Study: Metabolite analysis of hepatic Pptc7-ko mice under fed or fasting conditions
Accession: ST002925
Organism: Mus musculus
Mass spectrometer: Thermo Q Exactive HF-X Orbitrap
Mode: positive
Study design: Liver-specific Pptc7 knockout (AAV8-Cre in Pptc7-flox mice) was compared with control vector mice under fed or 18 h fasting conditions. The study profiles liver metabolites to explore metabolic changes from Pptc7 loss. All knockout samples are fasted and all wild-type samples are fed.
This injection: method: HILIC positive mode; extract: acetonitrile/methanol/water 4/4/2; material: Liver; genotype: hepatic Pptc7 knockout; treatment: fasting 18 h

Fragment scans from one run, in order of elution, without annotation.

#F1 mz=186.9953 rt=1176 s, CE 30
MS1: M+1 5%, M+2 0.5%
104.993	100

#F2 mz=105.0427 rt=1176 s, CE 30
61.085	100
71.892	51
79.055	91

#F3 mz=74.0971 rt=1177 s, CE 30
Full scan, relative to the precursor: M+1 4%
56.050	9
57.034	4
57.046	3
74.097	100

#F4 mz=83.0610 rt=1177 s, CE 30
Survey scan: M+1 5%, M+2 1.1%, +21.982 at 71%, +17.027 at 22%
55.055	1
56.050	5
83.061	100

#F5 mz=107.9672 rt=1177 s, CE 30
53.039	30
74.092	29
80.050	55
81.045	100
85.901	25
92.975	29

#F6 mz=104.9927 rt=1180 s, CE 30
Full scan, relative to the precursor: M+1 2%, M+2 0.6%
61.085	100
79.055	72

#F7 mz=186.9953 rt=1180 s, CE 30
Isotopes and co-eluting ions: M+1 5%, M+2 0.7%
104.993	100

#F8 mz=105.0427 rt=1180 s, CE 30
51.031	34
58.066	36
59.069	34
60.081	93
61.085	100
79.055	59
103.054	56
105.044	30

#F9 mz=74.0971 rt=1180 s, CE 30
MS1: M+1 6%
56.050	8
57.034	4
57.045	2
74.097	100

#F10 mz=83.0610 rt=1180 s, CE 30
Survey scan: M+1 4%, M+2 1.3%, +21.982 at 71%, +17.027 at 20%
56.050	5
83.061	100

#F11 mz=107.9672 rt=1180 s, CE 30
52.943	28
57.906	25
73.973	30
80.050	62
81.045	100
85.012	32
106.033	26

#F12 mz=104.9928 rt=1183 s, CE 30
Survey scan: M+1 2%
60.082	85
61.085	100
70.079	45
103.055	45
104.993	59

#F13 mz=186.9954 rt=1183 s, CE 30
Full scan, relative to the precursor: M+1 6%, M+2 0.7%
104.993	100

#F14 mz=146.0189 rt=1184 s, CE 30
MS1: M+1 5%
57.034	100
72.045	38
87.045	46
100.076	38
128.071	42

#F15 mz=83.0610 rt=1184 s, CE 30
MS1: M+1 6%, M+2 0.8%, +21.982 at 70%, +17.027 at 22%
56.050	4
83.061	100

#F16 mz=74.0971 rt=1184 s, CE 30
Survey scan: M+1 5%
56.050	9
57.034	5
57.045	3
74.097	100

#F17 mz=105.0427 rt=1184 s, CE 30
60.081	73
61.085	100
79.055	40

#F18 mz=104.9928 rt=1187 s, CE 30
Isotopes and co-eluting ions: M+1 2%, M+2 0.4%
61.085	100
79.055	60
85.888	50

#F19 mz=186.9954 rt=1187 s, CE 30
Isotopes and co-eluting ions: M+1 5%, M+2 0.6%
104.993	100

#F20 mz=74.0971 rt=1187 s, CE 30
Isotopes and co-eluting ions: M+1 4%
56.050	8
57.034	4
57.045	3
74.097	100

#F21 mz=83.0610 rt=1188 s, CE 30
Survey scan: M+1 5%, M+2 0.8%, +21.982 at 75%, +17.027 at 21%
56.050	5
83.061	100

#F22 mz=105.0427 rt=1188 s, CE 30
60.082	73
61.079	56
61.085	100
67.973	60
70.032	58
79.055	77
85.894	82

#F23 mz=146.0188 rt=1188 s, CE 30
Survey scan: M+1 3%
57.034	100
60.914	33
85.917	33
86.061	56
87.045	79
128.071	50

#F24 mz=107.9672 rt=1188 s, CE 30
80.050	66
81.045	100
107.967	20

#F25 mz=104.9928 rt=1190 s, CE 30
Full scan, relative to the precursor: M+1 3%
60.082	74
61.085	100
65.961	33

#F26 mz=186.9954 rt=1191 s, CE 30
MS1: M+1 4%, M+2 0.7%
104.993	100

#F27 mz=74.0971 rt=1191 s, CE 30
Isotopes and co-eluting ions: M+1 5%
56.050	8
57.034	4
57.045	2
74.097	100

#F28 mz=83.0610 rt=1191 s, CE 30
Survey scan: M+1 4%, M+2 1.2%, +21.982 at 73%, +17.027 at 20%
55.055	1
56.050	5
83.061	100

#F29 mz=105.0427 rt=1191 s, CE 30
60.081	50
61.085	100
61.932	31
79.055	44
85.894	38

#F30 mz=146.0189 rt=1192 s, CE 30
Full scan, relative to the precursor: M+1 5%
57.034	100
72.045	33
86.061	44
87.045	79
121.119	32

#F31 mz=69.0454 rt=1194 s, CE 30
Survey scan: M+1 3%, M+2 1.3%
69.045	100

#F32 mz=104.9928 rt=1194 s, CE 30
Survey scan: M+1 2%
59.069	38
60.081	100
61.085	87
101.962	46

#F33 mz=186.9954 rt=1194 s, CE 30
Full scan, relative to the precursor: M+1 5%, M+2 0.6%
104.993	100

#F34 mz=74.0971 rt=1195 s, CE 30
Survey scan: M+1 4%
56.050	9
57.034	4
57.045	3
74.097	100

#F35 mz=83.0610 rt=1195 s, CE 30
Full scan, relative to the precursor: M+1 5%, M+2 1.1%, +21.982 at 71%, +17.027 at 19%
55.055	1
56.050	5
83.061	100

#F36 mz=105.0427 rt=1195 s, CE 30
61.085	93
79.055	100
85.897	81
94.920	51

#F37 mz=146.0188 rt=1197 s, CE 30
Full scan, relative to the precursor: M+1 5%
56.050	45
57.034	100
76.076	35
87.044	81
95.016	29
98.032	37
105.926	40
115.924	33
120.995	41

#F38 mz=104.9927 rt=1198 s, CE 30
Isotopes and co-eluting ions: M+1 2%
60.081	100
61.085	94
85.899	44

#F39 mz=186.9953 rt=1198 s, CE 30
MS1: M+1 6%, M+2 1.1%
104.993	100

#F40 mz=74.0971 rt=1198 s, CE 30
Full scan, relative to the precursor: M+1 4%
56.050	8
57.034	4
57.045	3
74.097	100

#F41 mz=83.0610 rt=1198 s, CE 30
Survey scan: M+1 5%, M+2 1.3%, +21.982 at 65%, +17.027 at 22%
55.055	1
56.050	5
83.061	100

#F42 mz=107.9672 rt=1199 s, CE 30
51.896	23
80.050	81
81.045	100
100.041	22
107.967	32

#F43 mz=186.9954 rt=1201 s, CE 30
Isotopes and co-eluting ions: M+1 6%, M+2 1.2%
104.993	100

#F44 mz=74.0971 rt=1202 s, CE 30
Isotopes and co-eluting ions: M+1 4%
56.050	9
57.034	4
57.046	2
74.097	100

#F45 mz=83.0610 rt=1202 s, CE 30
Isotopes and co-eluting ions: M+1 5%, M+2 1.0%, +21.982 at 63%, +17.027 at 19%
55.055	1
56.050	5
83.061	100

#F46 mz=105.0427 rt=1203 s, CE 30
54.058	46
60.082	62
61.085	100
79.055	52

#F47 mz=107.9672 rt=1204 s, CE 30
71.094	19
80.050	76
81.045	100
107.967	25

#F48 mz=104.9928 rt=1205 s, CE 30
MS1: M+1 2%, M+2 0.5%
61.085	100
77.993	41
81.063	41

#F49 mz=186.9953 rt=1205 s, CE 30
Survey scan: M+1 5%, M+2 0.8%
104.993	100

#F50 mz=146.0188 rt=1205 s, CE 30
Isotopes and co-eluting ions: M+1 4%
56.050	59
57.034	100
75.045	31
87.045	63
98.060	44
128.071	40
136.885	31

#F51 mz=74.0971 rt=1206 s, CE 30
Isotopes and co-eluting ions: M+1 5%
56.050	9
57.034	4
57.045	3
74.097	100

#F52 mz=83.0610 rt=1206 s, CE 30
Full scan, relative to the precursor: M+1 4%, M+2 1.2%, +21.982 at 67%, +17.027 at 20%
55.055	1
56.050	6
83.061	100

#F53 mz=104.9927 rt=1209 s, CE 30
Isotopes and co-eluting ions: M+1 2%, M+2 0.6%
59.069	46
60.081	56
61.085	100
79.055	50
88.965	45
103.054	44

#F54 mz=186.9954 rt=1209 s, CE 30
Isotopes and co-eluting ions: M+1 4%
104.993	100

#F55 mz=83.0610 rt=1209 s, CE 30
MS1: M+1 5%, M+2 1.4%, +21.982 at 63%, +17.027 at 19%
55.055	1
56.050	4
83.061	100

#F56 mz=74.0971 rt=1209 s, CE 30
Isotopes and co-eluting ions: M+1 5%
56.050	8
57.034	5
57.046	3
74.097	100

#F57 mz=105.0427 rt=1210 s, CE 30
56.004	27
59.069	31
60.082	60
61.085	100
79.055	37
95.049	31

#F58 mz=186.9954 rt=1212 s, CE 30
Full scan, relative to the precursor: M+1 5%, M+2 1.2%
104.993	100

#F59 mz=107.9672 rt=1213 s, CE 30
80.050	69
81.045	100

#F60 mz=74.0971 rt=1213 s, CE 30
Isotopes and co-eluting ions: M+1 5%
56.050	8
57.034	4
57.045	3
74.097	100

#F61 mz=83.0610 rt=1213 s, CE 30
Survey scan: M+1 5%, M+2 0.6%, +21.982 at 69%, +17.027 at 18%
55.055	1
56.050	5
83.061	100

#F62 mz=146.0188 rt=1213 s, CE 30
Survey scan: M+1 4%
57.034	100
68.035	30
68.996	34
72.045	51
87.045	48
100.076	44
113.995	32

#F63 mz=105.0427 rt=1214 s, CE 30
53.039	45
60.082	60
61.085	100
70.954	48
79.055	53
